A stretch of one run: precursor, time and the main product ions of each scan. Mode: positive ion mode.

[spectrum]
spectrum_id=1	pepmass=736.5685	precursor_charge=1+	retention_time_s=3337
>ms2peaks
* mz:184.0227 int:100
* mz:185.0318 int:30
* mz:186.0749 int:11
* mz:497.4174 int:1

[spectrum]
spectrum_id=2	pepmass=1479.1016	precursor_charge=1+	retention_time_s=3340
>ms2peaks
* mz:496.4194 int:6
* mz:691.6390 int:12
* mz:692.4617 int:14
* mz:693.5527 int:7
* mz:718.4626 int:100
* mz:719.5309 int:47
* mz:720.5594 int:11
* mz:734.3024 int:14
* mz:735.6299 int:33
* mz:744.7378 int:21
* mz:745.7705 int:55
* mz:748.8013 int:14
* mz:755.7172 int:5
* mz:759.4017 int:3
* mz:760.6678 int:8
* mz:761.7363 int:45
* mz:775.6477 int:7
* mz:786.6179 int:12
* mz:787.7535 int:9
* mz:801.6173 int:5
* mz:944.6272 int:7
* mz:1420.0890 int:7

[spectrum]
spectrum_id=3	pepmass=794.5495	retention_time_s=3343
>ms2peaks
* mz:184.0162 int:11
* mz:651.6174 int:6
* mz:652.6068 int:10
* mz:653.5665 int:100
* mz:654.5415 int:2

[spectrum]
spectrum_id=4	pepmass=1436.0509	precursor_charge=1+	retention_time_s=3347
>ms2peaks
* mz:577.5706 int:100
* mz:578.5266 int:5
* mz:650.4928 int:6
* mz:706.5503 int:7
* mz:718.5488 int:72
* mz:719.3027 int:12
* mz:760.7933 int:4
* mz:786.4734 int:12
* mz:787.8766 int:9
* mz:810.6025 int:4
* mz:833.6080 int:3
* mz:1376.7795 int:12
* mz:1392.4946 int:3

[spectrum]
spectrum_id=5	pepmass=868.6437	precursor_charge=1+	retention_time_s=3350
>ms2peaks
* mz:281.1079 int:2
* mz:283.0409 int:2
* mz:287.8479 int:2
* mz:356.9826 int:3
* mz:358.8647 int:2
* mz:431.0688 int:2
* mz:478.6770 int:4
* mz:504.2199 int:4
* mz:505.7762 int:3
* mz:530.4221 int:3
* mz:570.5494 int:2
* mz:586.4079 int:3
* mz:603.6039 int:2
* mz:683.6669 int:76
* mz:727.5994 int:8
* mz:780.3961 int:2
* mz:808.5483 int:9
* mz:809.7239 int:8
* mz:810.6171 int:100
* mz:819.0405 int:6
* mz:833.1473 int:3
* mz:850.6245 int:10

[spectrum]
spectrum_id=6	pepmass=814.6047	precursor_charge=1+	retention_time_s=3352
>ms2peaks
* mz:120.9652 int:7
* mz:124.9986 int:4
* mz:164.0070 int:11
* mz:184.0717 int:100
* mz:185.0752 int:38
* mz:186.0760 int:36
* mz:187.0798 int:9
* mz:188.0807 int:1
* mz:443.2458 int:1
* mz:487.2149 int:2
* mz:651.5280 int:8
* mz:673.5099 int:30
* mz:771.4841 int:3

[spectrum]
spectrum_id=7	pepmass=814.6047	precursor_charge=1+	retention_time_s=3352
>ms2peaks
* mz:183.9673 int:41
* mz:184.9534 int:22
* mz:185.9965 int:18
* mz:187.0231 int:5
* mz:530.3186 int:2
* mz:629.6562 int:1
* mz:651.6229 int:1
* mz:673.5145 int:78
* mz:674.4177 int:3
* mz:691.5757 int:6
* mz:771.4874 int:100
* mz:772.3368 int:2
* mz:796.6405 int:1

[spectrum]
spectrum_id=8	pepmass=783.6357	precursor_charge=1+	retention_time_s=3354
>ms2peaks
* mz:183.9959 int:100
* mz:184.9917 int:4
* mz:599.4667 int:2
* mz:600.4983 int:7
* mz:723.5258 int:9
* mz:724.5029 int:45
* mz:765.6129 int:15

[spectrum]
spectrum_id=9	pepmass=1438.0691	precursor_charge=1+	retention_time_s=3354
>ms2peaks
* mz:396.3908 int:15
* mz:524.6175 int:11
* mz:577.5863 int:58
* mz:578.5392 int:68
* mz:579.6487 int:42
* mz:620.6068 int:11
* mz:677.6262 int:13
* mz:678.5793 int:89
* mz:692.5296 int:10
* mz:706.4032 int:28
* mz:718.9594 int:42
* mz:720.6218 int:7
* mz:732.8591 int:19
* mz:734.5740 int:9
* mz:735.5905 int:16
* mz:760.6343 int:100
* mz:774.3943 int:10
* mz:786.5151 int:36
* mz:817.6671 int:9
* mz:825.3475 int:10
* mz:1395.0522 int:9
* mz:1419.9105 int:7

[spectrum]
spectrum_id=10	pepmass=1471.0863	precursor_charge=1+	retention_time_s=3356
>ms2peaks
* mz:479.9743 int:3
* mz:498.4509 int:4
* mz:660.4222 int:5
* mz:734.6346 int:38
* mz:735.7041 int:100
* mz:736.6569 int:96
* mz:737.5804 int:38
* mz:748.8444 int:9
* mz:749.7579 int:9
* mz:750.6204 int:4
* mz:751.6337 int:3
* mz:752.4437 int:10
* mz:763.3506 int:5
* mz:764.8657 int:3
* mz:811.9301 int:4
* mz:820.6926 int:6
* mz:821.6567 int:7
* mz:839.7515 int:4
* mz:843.8832 int:4
* mz:918.8384 int:8
* mz:919.7598 int:6
* mz:1412.0743 int:20

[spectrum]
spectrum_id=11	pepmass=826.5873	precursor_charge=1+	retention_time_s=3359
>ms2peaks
* mz:184.0220 int:100
* mz:184.9688 int:3
* mz:198.1739 int:2
* mz:199.1755 int:2
* mz:506.3853 int:7
* mz:524.4000 int:5
* mz:542.3673 int:2
* mz:641.5434 int:1
* mz:642.4955 int:3
* mz:643.6224 int:9
* mz:742.5754 int:1
* mz:766.6910 int:3
* mz:767.6222 int:27
* mz:768.4515 int:1
* mz:794.7657 int:1
* mz:808.6262 int:74

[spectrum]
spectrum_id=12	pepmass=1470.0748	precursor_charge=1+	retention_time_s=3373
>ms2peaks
* mz:124.9991 int:11
* mz:135.1002 int:5
* mz:135.9063 int:5
* mz:184.0717 int:100
* mz:185.0747 int:13
* mz:292.0873 int:6
* mz:353.4012 int:6
* mz:361.2733 int:6
* mz:368.1216 int:5
* mz:395.7029 int:5
* mz:515.3741 int:5
* mz:532.5667 int:6
* mz:566.2115 int:6
* mz:578.2896 int:5
* mz:618.1238 int:5
* mz:681.5998 int:5
* mz:912.1487 int:5
* mz:1080.1632 int:7
* mz:1163.8662 int:5
* mz:1185.3789 int:10
* mz:1193.3085 int:7
* mz:1448.8740 int:5

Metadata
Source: Mus musculus
Strain: C57BL/6J
Method: LC-MS/MS lipidomics, HSS T3 column, Velos Orbitrap, positive mode
Material: lung
Data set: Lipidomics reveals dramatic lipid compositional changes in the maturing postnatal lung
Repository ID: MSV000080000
